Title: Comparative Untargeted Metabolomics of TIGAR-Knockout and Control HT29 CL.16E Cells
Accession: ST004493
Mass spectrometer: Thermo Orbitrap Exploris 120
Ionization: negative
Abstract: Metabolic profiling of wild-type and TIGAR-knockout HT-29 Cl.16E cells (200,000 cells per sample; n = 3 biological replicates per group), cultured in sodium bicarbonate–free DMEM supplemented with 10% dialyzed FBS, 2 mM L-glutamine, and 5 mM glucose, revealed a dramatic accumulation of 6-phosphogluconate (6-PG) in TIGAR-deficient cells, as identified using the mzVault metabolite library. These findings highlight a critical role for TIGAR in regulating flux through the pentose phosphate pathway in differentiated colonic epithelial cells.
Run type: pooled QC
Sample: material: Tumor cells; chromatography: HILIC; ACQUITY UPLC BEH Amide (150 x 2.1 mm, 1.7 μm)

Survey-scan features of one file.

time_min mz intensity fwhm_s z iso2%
2.28 757.399 1.6e7 5 1 32
2.35 801.426 1.3e7 5 1 30
2.36 374.221 2.8e7 54 1 33
2.44 845.452 1.1e7 5 1 34
2.50 114.936 9.9e6 4 - -
2.52 114.936 1.0e7 8 1 47
2.52 889.478 5.8e6 6 - -
2.60 401.087 7.9e6 13 1 3
2.74 376.218 7.4e6 24 - -
2.79 313.239 2.0e7 17 - -
2.85 349.214 5.8e6 14 - -
2.91 123.902 1.7e7 8 - -
2.93 123.902 1.9e7 3 1 34
2.93 114.936 8.9e6 10 - -
2.96 209.046 1.7e7 2 1 -
3.01 549.104 7.0e6 2 1 8
3.05 98.025 2.5e7 1 - -
3.05 89.024 1.6e7 1 - -
3.06 80.965 3.6e7 2 - -
3.06 224.068 3.0e7 2 1 -
3.06 374.221 2.3e7 24 - -
3.06 169.834 2.2e7 2 - -
3.06 208.065 2.1e7 2 1 6
3.06 167.837 2.1e7 2 - -
3.06 329.233 2.0e7 2 1 -
3.06 330.077 2.0e7 2 1 5
3.06 258.055 1.5e7 2 1 4
3.06 132.868 1.1e7 2 - -
3.06 171.832 9.9e6 2 - -
3.06 485.092 9.9e6 2 1 11
3.06 338.012 8.2e6 2 1 10
3.06 121.030 8.0e6 2 1 -
3.06 285.126 7.8e6 2 1 -
3.06 210.017 6.1e6 2 - -
3.06 180.078 5.5e6 2 - -
3.06 272.035 5.5e6 2 1 -
3.06 134.865 5.5e6 2 - -
3.06 261.055 5.2e6 2 1 -
3.06 89.024 1.1e8 2 1 1
3.06 487.305 6.2e7 15 1 32
3.06 600.390 5.7e7 24 1 33
3.06 110.976 1.3e7 1 - -
3.06 165.019 1.1e7 2 1 -
3.06 713.474 1.1e7 10 1 31
3.06 87.045 9.6e6 2 - -
3.07 256.040 7.8e6 1 1 -
3.07 73.029 7.0e6 3 1 -
3.07 273.066 1.2e7 2 1 -
3.07 305.056 9.4e6 2 1 5
3.07 110.976 9.1e6 1 - -
3.07 212.068 7.2e6 2 1 -
3.07 256.094 6.4e6 2 1 14
3.08 184.961 9.5e6 1 - -
3.08 563.312 7.6e6 2 1 -
3.10 114.936 5.1e6 3 - -
3.10 242.103 7.0e6 3 1 -
3.12 452.332 6.4e6 5 1 -
3.12 98.025 2.9e7 1 - -
3.13 451.329 2.6e7 5 - -
3.13 76.970 6.4e6 5 - -
3.14 98.025 3.2e7 1 1 -
3.14 514.324 1.2e7 5 1 -
3.15 218.103 1.1e7 2 1 -
3.16 338.245 1.0e7 17 - -
3.18 599.320 1.0e7 2 1 7
3.18 76.970 7.6e6 4 - -
3.18 119.017 6.0e6 7 - -
3.20 310.141 5.9e6 4 1 -
3.21 94.981 1.9e7 8 - -
3.21 255.233 1.7e7 31 - -
3.22 94.981 1.9e7 3 - -
3.25 119.017 7.8e6 4 - -
3.26 281.249 3.6e7 31 1 2
3.26 487.305 2.0e7 14 - -
3.26 279.233 7.9e6 28 - -
3.26 489.302 6.2e6 14 - -
3.28 94.981 1.9e7 2 - -
3.28 130.931 9.5e6 33 - -
3.28 76.970 8.9e6 6 - -
3.28 119.017 7.3e6 5 - -
3.29 94.981 2.0e7 1 - -
3.34 94.981 1.7e7 2 - -
3.35 76.970 8.4e6 2 - -
3.35 119.017 7.0e6 1 - -
3.36 94.981 1.8e7 3 - -
3.37 451.329 2.8e7 16 1 -
3.37 128.035 1.2e7 1 1 -
3.39 128.035 9.3e7 1 1 1
3.39 94.981 1.8e7 2 - -
3.39 488.309 5.1e6 14 - -
3.40 580.372 7.3e6 2 1 7
3.40 693.456 1.4e7 3 1 8
3.41 128.035 6.4e7 1 - -
3.42 626.414 8.7e6 12 - -
3.42 76.970 8.4e6 3 - -
3.43 564.413 7.9e7 13 1 6
3.43 94.981 1.9e7 3 - -
3.47 94.981 1.8e7 1 - -
3.48 584.357 1.2e7 4 1 7
3.48 76.970 8.6e6 2 - -
3.48 201.113 6.1e6 6 1 -
3.52 94.981 1.8e7 2 - -
3.52 556.326 8.6e6 4 1 7
3.53 515.102 2.4e7 3 1 8
3.53 184.961 2.3e7 28 - -
3.54 76.970 8.0e6 3 - -
3.56 94.981 1.6e7 1 - -
3.59 677.497 4.0e7 15 1 -
3.59 94.981 1.7e7 5 - -
3.59 119.017 7.3e6 2 - -
3.60 739.498 1.2e7 15 - -
3.61 119.017 7.4e6 2 - -
3.62 181.006 1.2e7 2 - -
3.64 627.409 4.3e7 7 1 6
3.64 514.325 3.8e7 8 1 4
3.64 401.240 7.8e6 9 1 -
3.64 452.992 5.5e6 6 1 96
3.64 183.003 5.3e6 3 - -
3.64 162.056 1.1e7 7 1 -
3.65 198.033 1.5e8 8 1 36
3.65 740.493 2.3e7 7 1 -
3.65 181.006 1.5e7 2 1 -
3.66 713.474 3.5e7 5 1 29
3.66 487.306 2.1e7 6 1 31
3.66 374.221 7.9e6 6 1 34
3.66 119.017 7.1e6 4 - -
3.67 182.964 7.3e7 41 - -
3.68 184.961 2.4e7 9 - -
3.68 518.102 1.1e7 4 1 7
3.69 76.970 7.4e6 2 - -
3.71 94.981 1.5e7 2 - -
3.72 94.981 1.5e7 2 - -
3.77 184.961 2.3e7 12 - -
3.77 94.981 1.6e7 2 - -
3.77 76.970 7.2e6 19 - -
3.82 94.981 1.5e7 2 - -
3.82 124.007 8.6e7 2 - -
3.83 94.981 1.6e7 2 - -
3.84 182.964 7.1e7 28 1 -
3.84 94.981 1.6e7 1 - -
3.84 124.007 9.1e7 2 1 5
3.89 124.007 3.4e7 1 - -
3.93 94.981 1.6e7 2 - -
3.94 487.305 7.2e6 2 1 3
3.94 600.390 6.6e6 4 1 30
3.97 184.961 2.3e7 72 - -
4.01 94.981 1.6e7 1 - -
4.05 94.981 1.5e7 3 - -
4.05 194.997 6.3e6 2 1 -
4.10 94.981 1.5e7 2 - -
4.10 124.007 5.6e6 5 1 5
4.16 94.981 1.6e7 4 - -
4.19 76.970 7.3e6 8 - -
4.20 94.981 1.5e7 3 - -
4.25 94.981 1.6e7 3 - -
4.28 76.970 6.9e6 4 - -
4.29 94.981 1.5e7 1 - -
4.33 94.981 1.6e7 2 - -
4.33 76.970 7.3e6 2 - -
4.35 76.970 7.1e6 2 - -
4.38 76.970 7.3e6 1 - -
4.39 94.981 1.6e7 2 - -
4.41 94.981 1.6e7 2 - -
4.44 76.970 7.7e6 5 - -
4.46 119.017 7.3e6 2 - -
4.48 94.981 1.7e7 7 - -
4.51 76.970 7.7e6 4 - -
4.54 94.981 1.5e7 1 - -
4.54 182.964 6.8e7 37 - -
4.54 76.970 7.7e6 2 - -
4.56 94.981 1.8e7 1 - -
4.58 94.981 1.7e7 2 - -
4.61 119.017 8.6e6 12 - -
4.61 94.981 1.8e7 3 - -
4.66 94.981 1.7e7 2 - -
4.66 76.970 7.9e6 5 - -
4.70 94.981 1.6e7 2 1 -
4.70 119.017 8.6e6 5 - -
4.71 487.305 9.6e6 1 1 30
4.71 600.390 6.9e6 1 1 31
4.75 94.981 1.8e7 1 1 -
4.81 172.025 5.4e6 1 1 -
4.82 94.981 1.7e7 2 - -
4.84 94.981 1.7e7 2 - -
4.87 119.017 9.4e6 2 - -
4.89 182.964 6.6e7 4 - -
4.92 76.970 8.9e6 13 - -
4.93 94.981 2.0e7 4 - -
4.94 154.947 5.4e6 10 - -
4.97 94.981 1.6e7 2 - -
4.99 94.981 2.0e7 2 - -
4.99 119.017 1.0e7 4 - -
4.99 76.970 9.2e6 5 - -
5.02 76.970 8.3e6 1 - -
5.02 119.017 9.1e6 3 - -
5.02 154.947 5.6e6 1 - -
5.05 154.947 5.4e6 2 - -
5.07 76.970 9.1e6 3 - -
5.10 146.046 4.9e7 4 1 1
5.10 128.035 8.6e6 4 1 -
